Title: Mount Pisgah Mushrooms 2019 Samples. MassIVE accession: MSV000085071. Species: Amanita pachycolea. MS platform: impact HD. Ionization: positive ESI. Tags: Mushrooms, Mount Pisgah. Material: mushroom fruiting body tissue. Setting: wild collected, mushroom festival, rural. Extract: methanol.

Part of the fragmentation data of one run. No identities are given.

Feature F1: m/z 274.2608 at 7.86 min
Intense: [274.2594]
Moderate: [88.0459 / 102.0630 / 106.0563 / 254.2311 / 256.2474]
Faint: [70.0284 / 231.2358]

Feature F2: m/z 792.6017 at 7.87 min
Intense: [792.5999]
Faint: [123.0559 / 146.9584 / 175.0152 / 176.0447 / 178.9731 / 179.0074 / 184.0537 / 474.3746 / 482.3047 / 607.3902 / 617.4513 / 637.4833 / 721.6497 / 736.6159 / 737.6229 / 789.5078 / 789.6365 / 790.6324]

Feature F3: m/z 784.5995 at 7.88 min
Intense: [184.0529]
Moderate: [185.0564 / 697.5411 / 698.5401 / 784.6039]
Faint: [186.0580 / 699.5560 / 710.5742]

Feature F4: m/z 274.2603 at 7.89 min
Intense: [274.2611]
Moderate: [88.0448 / 105.0412 / 106.0574 / 150.1047 / 230.2324 / 254.2329 / 256.2453]
Faint: [212.2158 / 218.0935]

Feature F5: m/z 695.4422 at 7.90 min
Intense: [80.9159 / 637.4823 / 638.4813]
Moderate: [82.9138 / 282.2666 / 597.4795 / 639.4849 / 680.6552]
Faint: [109.0705 / 120.9390 / 575.5060 / 598.4958 / 640.4845 / 681.6520 / 693.4493]

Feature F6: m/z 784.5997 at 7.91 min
Intense: [184.0529]
Moderate: [185.0558 / 697.5383 / 698.5446 / 781.6014 / 782.6073 / 784.6028]
Faint: [699.5485 / 710.5703 / 780.5986]

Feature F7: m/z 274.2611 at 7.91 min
Intense: [274.2605]
Moderate: [88.0440 / 102.0637 / 148.0626 / 256.2488]
Faint: [71.0534 / 105.0392 / 106.0570 / 107.0584 / 108.0335 / 115.0295 / 178.0591 / 203.0685 / 212.2154 / 230.1219 / 230.2332 / 254.2268 / 257.2569]

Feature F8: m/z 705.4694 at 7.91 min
Intense: [637.4790 / 638.4850]
Moderate: [495.2645 / 551.3282 / 607.3946 / 639.4879 / 663.4506]
Faint: [496.2710 / 552.3292 / 608.3982 / 640.4932 / 664.4549 / 703.5222]

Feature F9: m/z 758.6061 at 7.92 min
Intense: [250.2375 / 498.3750 / 500.3904 / 560.5380 / 671.5226 / 756.5319 / 757.0338]
Moderate: [163.9843 / 184.0531 / 236.1328 / 238.2363 / 251.2414 / 268.2494 / 480.3672 / 482.3846 / 499.3797 / 501.3948 / 548.5397 / 561.5411 / 562.5489 / 578.5493 / 579.5556 / 619.4723 / 637.4818 / 638.4828 / 672.5283 / 684.5567 / 740.6006]

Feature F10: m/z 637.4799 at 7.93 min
Intense: [637.4797]
Moderate: [335.2477 / 357.2300 / 634.5353 / 635.5394]
Faint: [282.2676 / 310.2991 / 311.2802 / 337.2762 / 338.2657 / 359.2437 / 395.2010 / 634.4733 / 635.3873 / 635.4276]

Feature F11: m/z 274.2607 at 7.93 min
Intense: [274.2599]
Moderate: [88.0441 / 106.0590 / 254.2311 / 256.2464]
Faint: [70.0310 / 91.0221 / 102.0665 / 155.0585 / 212.2197 / 217.0858 / 218.0919 / 233.1135 / 257.2531]

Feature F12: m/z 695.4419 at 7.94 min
Intense: [637.4786 / 638.4838]
Moderate: [80.9162 / 120.9394 / 123.0130 / 264.2539 / 282.2663 / 300.2776 / 337.2598 / 575.5010 / 576.5049 / 595.4614 / 597.4850 / 598.4991 / 599.5043 / 639.4835 / 680.6586 / 693.4448]
Faint: [82.9141 / 95.0555 / 124.0213 / 153.0721 / 252.2533 / 662.6465 / 681.6581 / 692.4863]

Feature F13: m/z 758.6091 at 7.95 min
Intense: [250.2373 / 498.3760 / 500.3906 / 560.5378 / 671.5240 / 756.5316]
Moderate: [184.0523 / 236.1332 / 238.2362 / 251.2417 / 268.2494 / 328.3109 / 480.3642 / 482.3781 / 501.3940 / 548.5389 / 561.5422 / 562.5475 / 578.5483 / 579.5525 / 637.4774 / 672.5247 / 673.5276 / 684.5526 / 685.5556 / 740.6039 / 757.0319]
Faint: [499.3798]

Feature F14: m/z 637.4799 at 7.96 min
Intense: [637.4797]
Faint: [104.0804 / 253.0863 / 261.2068 / 281.1189 / 285.1191 / 301.2007 / 335.2485 / 337.2661 / 359.2471 / 383.1956 / 635.1480 / 635.3283 / 635.4167]

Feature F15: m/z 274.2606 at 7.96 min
Intense: [256.2486 / 274.2597]
Moderate: [86.0274 / 102.0619 / 106.0570]
Faint: [88.0428 / 191.0669 / 230.1285 / 233.1160 / 254.2306 / 257.2479]

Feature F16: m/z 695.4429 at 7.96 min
Intense: [637.4813 / 638.4843]
Moderate: [80.9151 / 82.9120 / 132.0779 / 282.2630 / 575.5035 / 576.5026 / 597.4809 / 598.4824 / 623.3851 / 639.4857 / 645.3650 / 692.4630]
Faint: [121.0740 / 252.2489 / 300.2865 / 337.2621 / 438.1979 / 599.5067 / 600.5095 / 601.5125 / 662.6411 / 680.6499 / 681.6581 / 693.2834 / 693.4634]

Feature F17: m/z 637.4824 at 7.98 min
Intense: [637.4805]
Moderate: [295.0994 / 309.3220 / 337.2627 / 357.2273]
Faint: [104.0798 / 209.0582 / 277.1254 / 309.1620 / 310.2955 / 311.2981 / 359.2478 / 635.2944 / 635.3827 / 635.4592 / 635.5024]

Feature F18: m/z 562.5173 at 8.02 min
Intense: [234.2053 / 559.5144 / 560.5182]
Moderate: [222.2028 / 235.2080 / 252.2155 / 282.2652 / 310.3032 / 544.5028]
Faint: [93.0427 / 121.0752 / 135.0913 / 205.1741 / 217.1785 / 559.3698]

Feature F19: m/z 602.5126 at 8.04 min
Intense: [602.5110]
Moderate: [236.2211 / 254.2334 / 272.2460 / 582.5439]
Faint: [122.0728 / 195.0806 / 224.2223 / 237.2059 / 255.2371 / 268.2485 / 273.2440 / 282.2627 / 283.2725 / 290.2580 / 299.8202 / 300.2853 / 365.1005 / 546.5230 / 564.5331 / 565.5348 / 583.5482 / 584.5582 / 599.4468 / 599.4883 / 599.5385 / 600.3012 / 600.5507]

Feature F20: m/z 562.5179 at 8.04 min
Intense: [234.2052 / 559.5172 / 560.5206]
Moderate: [119.0608 / 222.2067 / 223.2060 / 235.2100 / 252.2174 / 253.2170 / 282.2658 / 309.3168 / 310.2978 / 544.5026 / 559.3962]
Faint: [98.0300 / 121.0756 / 147.0904 / 165.0326 / 223.0748 / 299.2964 / 365.0927 / 408.2247 / 560.3945]

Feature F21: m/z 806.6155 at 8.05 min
Intense: [806.6166]
Faint: [146.9569 / 601.5143 / 621.4833 / 623.5027 / 624.5028 / 625.5016 / 747.5076 / 748.5018 / 804.5445]

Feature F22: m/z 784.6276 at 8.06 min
Intense: [184.0525 / 262.2376 / 276.2552 / 586.5532 / 604.5649 / 697.5388]
Moderate: [147.0937 / 185.0559 / 245.2110 / 248.2217 / 259.2282 / 277.2599 / 294.2658 / 328.3102 / 424.3712 / 425.3786 / 438.3898 / 587.5580 / 588.5682 / 605.5676 / 698.5425 / 699.5506 / 710.5743 / 766.6219 / 767.6255]
Faint: [161.1090 / 263.2411 / 394.3627]

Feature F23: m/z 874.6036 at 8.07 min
Intense: [806.6141 / 807.6190]
Moderate: [808.6238]
Faint: [809.6129 / 828.5933 / 829.6080]

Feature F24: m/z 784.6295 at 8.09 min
Intense: [184.0528 / 262.2390 / 276.2545 / 586.5558 / 604.5662 / 697.5378]
Moderate: [185.0573 / 245.2106 / 248.2224 / 259.2266 / 263.2402 / 277.2577 / 294.2663 / 328.3100 / 342.3275 / 424.3715 / 574.5542 / 587.5582 / 588.5665 / 605.5668 / 698.5455 / 699.5481 / 710.5730 / 766.6213 / 767.6281]
Faint: [264.2498 / 329.3140 / 394.3602]

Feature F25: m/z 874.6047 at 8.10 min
Intense: [806.6152 / 807.6168]
Moderate: [808.6248 / 828.6038]

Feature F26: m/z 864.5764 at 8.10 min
Intense: [806.6164 / 807.6160]
Moderate: [146.9573 / 617.4572 / 741.4495 / 800.5258 / 801.5276 / 808.6227]
Faint: [742.4622 / 809.6273]

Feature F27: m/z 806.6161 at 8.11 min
Intense: [806.6155]
Faint: [146.9577 / 164.9713 / 601.5072 / 619.4515 / 621.4799 / 623.4991 / 624.5062 / 626.5436 / 744.4759 / 747.4971 / 748.5031 / 803.5126 / 803.5764 / 804.5480]

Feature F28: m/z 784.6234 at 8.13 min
Intense: [184.0524 / 697.5397]
Moderate: [185.0575 / 262.2390 / 276.2549 / 586.5577 / 698.5406 / 699.5491 / 710.5671]
Faint: [277.2594 / 604.5675 / 605.5695 / 766.6244]

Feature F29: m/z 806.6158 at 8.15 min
Intense: [806.6166]
Moderate: [146.9575 / 601.5147 / 623.5024 / 624.4985 / 639.4957 / 747.5002 / 748.4995]
Faint: [81.0361 / 123.0942 / 465.2278 / 599.4986 / 602.5191 / 618.4536 / 620.4579 / 621.4862 / 625.5024 / 736.6228 / 744.4623 / 749.5015 / 761.4072 / 763.4112 / 765.4565 / 800.5204 / 803.5110 / 803.5714 / 804.4224 / 804.5642]

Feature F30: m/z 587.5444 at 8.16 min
Intense: [304.2517 / 587.5480]
Moderate: [305.2574 / 308.2843 / 322.2585 / 326.2968 / 585.4509]
Faint: [135.0877 / 163.1248 / 197.0591 / 281.1313 / 306.2647 / 309.2840 / 365.0956 / 585.4033]
